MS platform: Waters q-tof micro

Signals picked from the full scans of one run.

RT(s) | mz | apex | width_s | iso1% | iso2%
457 | 470.435 | 1.4e3 | 3 | - | -
458 | 215.180 | 1.1e4 | 3 | - | -
458 | 313.288 | 4.1e3 | 4 | - | -
458 | 81.070 | 3.1e3 | 3 | - | -
458 | 737.697 | 2.2e3 | 3 | 55 | -
458 | 301.290 | 1.9e3 | 1 | 24 | -
458 | 288.921 | 1.7e3 | 3 | - | -
459 | 664.457 | 4.6e3 | 11 | - | -
459 | 794.729 | 1.3e3 | 1 | - | -
460 | 938.871 | 1.4e3 | 2 | - | -
461 | 820.744 | 1.9e3 | 2 | - | -
462 | 795.732 | 1.8e3 | 3 | - | -
462 | 338.342 | 3.5e3 | 8 | 28 | -
462 | 799.677 | 1.4e3 | 2 | - | -
463 | 768.706 | 3.7e3 | 3 | 57 | 17
463 | 773.662 | 2.1e3 | 3 | - | -
463 | 301.140 | 1.7e3 | 5 | - | -
464 | 898.787 | 6.2e3 | 2 | 64 | -
464 | 872.778 | 2.2e3 | 2 | - | -
464 | 919.719 | 2.0e3 | 2 | 58 | 29
464 | 903.742 | 3.1e3 | 3 | 66 | 21
464 | 383.365 | 1.5e3 | 3 | - | -
464 | 877.722 | 2.0e3 | 2 | - | -
465 | 820.741 | 3.9e3 | 6 | - | -
465 | 873.776 | 1.7e3 | 3 | 39 | -
465 | 877.741 | 1.6e3 | 2 | - | -
465 | 794.724 | 3.8e3 | 6 | 62 | 20
465 | 815.653 | 1.5e3 | 2 | 74 | -
465 | 800.679 | 1.8e3 | 2 | 31 | -
465 | 685.434 | 1.5e3 | 4 | - | -
465 | 878.730 | 1.3e3 | 2 | - | -
465 | 841.674 | 2.1e3 | 2 | - | -
466 | 708.511 | 1.7e3 | 7 | - | -
467 | 851.708 | 1.9e3 | 4 | - | -
467 | 371.366 | 1.7e3 | 2 | - | -
467 | 825.694 | 2.8e3 | 6 | 54 | -
467 | 821.742 | 2.3e3 | 7 | - | -
467 | 846.759 | 1.8e3 | 5 | 72 | 45
467 | 1163.052 | 1.3e3 | 3 | - | -
468 | 788.683 | 1.4e3 | 3 | - | -
468 | 782.723 | 2.2e3 | 3 | - | -
468 | 301.144 | 1.8e3 | 7 | - | -
469 | 722.520 | 1.6e3 | 2 | - | -
469 | 326.379 | 1.5e3 | 32 | - | -
469 | 829.663 | 1.5e3 | 1 | - | -
470 | 813.695 | 2.6e3 | 5 | 50 | -
471 | 808.741 | 2.3e3 | 7 | 82 | -
471 | 829.670 | 2.5e3 | 3 | 61 | -
471 | 301.141 | 1.7e3 | 24 | - | -
471 | 803.650 | 1.5e3 | 2 | - | -
472 | 855.682 | 2.3e3 | 7 | - | -
472 | 288.922 | 1.5e3 | 20 | - | -
472 | 787.677 | 1.7e3 | 2 | - | -
472 | 945.725 | 1.7e3 | 3 | 71 | 39
473 | 834.756 | 2.5e3 | 6 | 43 | 29
473 | 722.511 | 1.9e3 | 24 | 38 | -
474 | 839.712 | 1.8e3 | 6 | - | -
474 | 829.668 | 2.1e3 | 3 | 82 | 41
474 | 919.707 | 1.4e3 | 2 | 57 | -
475 | 721.508 | 3.4e3 | 46 | - | -
475 | 708.505 | 1.3e3 | 3 | 55 | -
476 | 664.473 | 1.4e3 | 2 | - | -
479 | 921.734 | 5.1e3 | 3 | 69 | 25
479 | 900.804 | 4.2e3 | 4 | 82 | -
479 | 905.760 | 3.4e3 | 3 | 62 | -
479 | 369.349 | 1.5e3 | 2 | - | -
479 | 879.744 | 3.0e3 | 3 | 66 | 27
480 | 874.788 | 4.4e3 | 3 | 59 | 28
480 | 801.696 | 3.3e3 | 3 | 65 | -
480 | 895.720 | 5.0e3 | 3 | 58 | 21
480 | 817.670 | 4.2e3 | 3 | 54 | 23
480 | 823.754 | 1.7e3 | 2 | 72 | -
480 | 796.740 | 4.3e3 | 3 | - | -
480 | 102.128 | 2.9e3 | 37 | - | -
481 | 853.730 | 2.8e3 | 5 | - | -
481 | 849.776 | 2.1e3 | 4 | - | -
482 | 843.687 | 4.2e3 | 5 | 56 | 28
482 | 869.704 | 4.2e3 | 5 | 70 | 27
482 | 848.772 | 4.1e3 | 5 | - | -
482 | 822.757 | 3.9e3 | 5 | 61 | -
482 | 827.713 | 3.5e3 | 5 | 56 | -
482 | 854.733 | 1.6e3 | 5 | 56 | -
482 | 879.759 | 1.3e3 | 1 | - | -
485 | 858.708 | 1.4e3 | 2 | 40 | -
485 | 195.123 | 1.4e3 | 19 | - | -
487 | 857.701 | 2.7e3 | 6 | 59 | 22
487 | 841.729 | 2.1e3 | 5 | 63 | 22
487 | 130.160 | 1.6e3 | 2 | - | -
488 | 810.755 | 3.2e3 | 6 | 54 | -
488 | 831.686 | 3.2e3 | 6 | 65 | 13
488 | 836.770 | 2.6e3 | 5 | 55 | -
488 | 815.711 | 2.5e3 | 6 | - | -
488 | 862.787 | 1.3e3 | 3 | - | -
489 | 288.922 | 1.5e3 | 15 | - | -
489 | 832.684 | 1.5e3 | 2 | - | -
490 | 722.509 | 1.5e3 | 2 | - | -
493 | 902.818 | 9.2e3 | 3 | 65 | -
493 | 907.774 | 6.5e3 | 3 | 61 | 19
493 | 923.748 | 8.6e3 | 3 | 72 | 31
494 | 882.758 | 3.1e3 | 3 | - | -
494 | 943.842 | 2.0e3 | 2 | 65 | 24
494 | 876.802 | 7.6e3 | 3 | 60 | 32
494 | 897.733 | 7.5e3 | 3 | 64 | 26
494 | 917.826 | 1.5e3 | 4 | - | -
494 | 881.756 | 5.0e3 | 3 | - | -
495 | 855.744 | 5.0e3 | 3 | 49 | 20
495 | 850.787 | 7.1e3 | 3 | 61 | 21
495 | 871.716 | 5.8e3 | 3 | 52 | 27
495 | 845.701 | 6.7e3 | 2 | 59 | 21
495 | 865.796 | 1.6e3 | 3 | 44 | -
496 | 824.770 | 8.0e3 | 2 | 59 | 19
496 | 852.795 | 1.9e3 | 3 | 35 | -
496 | 829.726 | 5.0e3 | 3 | 55 | -
496 | 103.956 | 1.3e3 | 5 | - | -
497 | 708.509 | 1.4e3 | 15 | - | -
499 | 181.034 | 1.4e3 | 4 | - | -
499 | 288.928 | 1.3e3 | 1 | - | -
499 | 326.380 | 1.3e3 | 2 | - | -
500 | 838.782 | 2.0e3 | 2 | - | -
500 | 859.719 | 1.7e3 | 2 | - | -
502 | 838.791 | 1.5e3 | 6 | 75 | -
502 | 859.715 | 2.0e3 | 3 | 69 | 21
503 | 843.741 | 1.9e3 | 6 | 52 | -
503 | 301.141 | 1.9e3 | 6 | - | -
503 | 685.435 | 1.6e3 | 4 | - | -
505 | 195.123 | 1.6e3 | 32 | - | -
506 | 1062.984 | 1.4e3 | 2 | 72 | -
508 | 909.796 | 3.2e3 | 1 | 49 | -
508 | 925.764 | 3.7e3 | 3 | - | -
508 | 904.834 | 3.3e3 | 3 | - | -
509 | 899.749 | 3.2e3 | 2 | 73 | -
509 | 883.778 | 2.3e3 | 3 | 78 | 27
509 | 708.509 | 1.8e3 | 4 | - | -
509 | 926.762 | 1.8e3 | 4 | - | -
509 | 905.835 | 1.4e3 | 4 | 77 | -
509 | 721.508 | 3.8e3 | 9 | - | -
509 | 878.818 | 3.7e3 | 2 | 65 | -
509 | 899.743 | 3.3e3 | 3 | 71 | 31
510 | 857.758 | 3.7e3 | 3 | 68 | -
510 | 873.732 | 5.0e3 | 3 | 65 | 31
510 | 852.803 | 4.8e3 | 2 | 69 | 28
510 | 853.802 | 2.8e3 | 2 | 47 | 15
512 | 664.458 | 2.0e3 | 37 | - | -
513 | 239.149 | 1.5e3 | 4 | - | -
514 | 722.512 | 1.8e3 | 7 | - | -
515 | 708.508 | 1.4e3 | 6 | 49 | -
516 | 701.409 | 1.4e3 | 9 | - | -
518 | 186.220 | 1.6e3 | 2 | - | -
519 | 288.922 | 1.3e3 | 18 | - | -
521 | 326.378 | 1.4e3 | 27 | - | -
521 | 708.497 | 1.3e3 | 2 | - | -
522 | 722.509 | 2.0e3 | 6 | 29 | -
522 | 906.847 | 2.2e3 | 3 | 50 | 43
522 | 186.222 | 2.0e3 | 5 | - | -
522 | 685.436 | 1.3e3 | 1 | - | -
523 | 927.777 | 2.2e3 | 3 | 67 | -
523 | 881.826 | 1.4e3 | 2 | 38 | -
523 | 880.830 | 3.2e3 | 2 | 47 | 16
523 | 179.036 | 2.1e3 | 32 | - | -
523 | 901.762 | 3.3e3 | 2 | 55 | -
523 | 885.787 | 2.7e3 | 2 | - | -
525 | 301.141 | 2.0e3 | 28 | - | -
527 | 288.921 | 1.4e3 | 4 | - | -
528 | 664.454 | 2.0e3 | 17 | - | -
531 | 186.222 | 1.8e3 | 11 | - | -
531 | 288.922 | 1.4e3 | 8 | - | -
535 | 908.864 | 2.1e3 | 2 | - | -
535 | 929.792 | 2.2e3 | 3 | 49 | -
536 | 913.817 | 1.3e3 | 3 | 67 | -
536 | 362.930 | 1.3e3 | 3 | - | -
539 | 708.505 | 1.3e3 | 6 | - | -
544 | 430.915 | 1.4e3 | 6 | - | -
544 | 181.035 | 1.5e3 | 12 | - | -
545 | 288.922 | 1.4e3 | 17 | - | -
547 | 301.141 | 2.1e3 | 15 | - | -
550 | 430.918 | 1.4e3 | 3 | - | -
550 | 664.457 | 2.1e3 | 23 | - | -
550 | 326.378 | 1.7e3 | 8 | 23 | -
551 | 269.965 | 1.3e3 | 8 | - | -
551 | 991.936 | 4.0e3 | 3 | 54 | 30
551 | 955.867 | 1.5e4 | 2 | 70 | 21
552 | 950.912 | 2.6e4 | 2 | 64 | 23
552 | 971.841 | 1.5e4 | 2 | 65 | 35
552 | 978.933 | 1.7e3 | 3 | 54 | -
552 | 722.516 | 1.8e3 | 2 | - | -
552 | 974.841 | 1.5e3 | 3 | - | -
553 | 362.927 | 1.4e3 | 21 | - | -
554 | 701.407 | 1.3e3 | 4 | - | -
558 | 301.140 | 1.8e3 | 4 | - | -
559 | 664.461 | 2.0e3 | 3 | - | -
560 | 722.510 | 2.3e3 | 33 | - | -
561 | 269.967 | 1.3e3 | 7 | - | -
561 | 326.378 | 1.7e3 | 18 | - | -
561 | 195.124 | 1.4e3 | 3 | - | -
564 | 186.222 | 1.7e3 | 14 | - | -
566 | 149.036 | 1.4e3 | 2 | - | -
569 | 701.413 | 1.4e3 | 6 | - | -
575 | 239.148 | 1.4e3 | 4 | - | -
576 | 181.042 | 1.5e3 | 1 | - | -
576 | 664.456 | 2.2e3 | 8 | 27 | -
580 | 130.159 | 1.7e3 | 2 | - | -
581 | 722.523 | 1.9e3 | 2 | - | -
583 | 685.430 | 1.4e3 | 8 | 40 | -
583 | 181.035 | 1.6e3 | 34 | - | -
588 | 239.150 | 1.6e3 | 4 | 16 | -
591 | 722.510 | 2.4e3 | 7 | - | -
591 | 664.468 | 1.8e3 | 2 | - | -
594 | 664.470 | 1.5e3 | 1 | 42 | -
595 | 685.440 | 1.3e3 | 2 | - | -
597 | 181.038 | 1.7e3 | 2 | - | -
597 | 722.500 | 1.5e3 | 2 | - | -
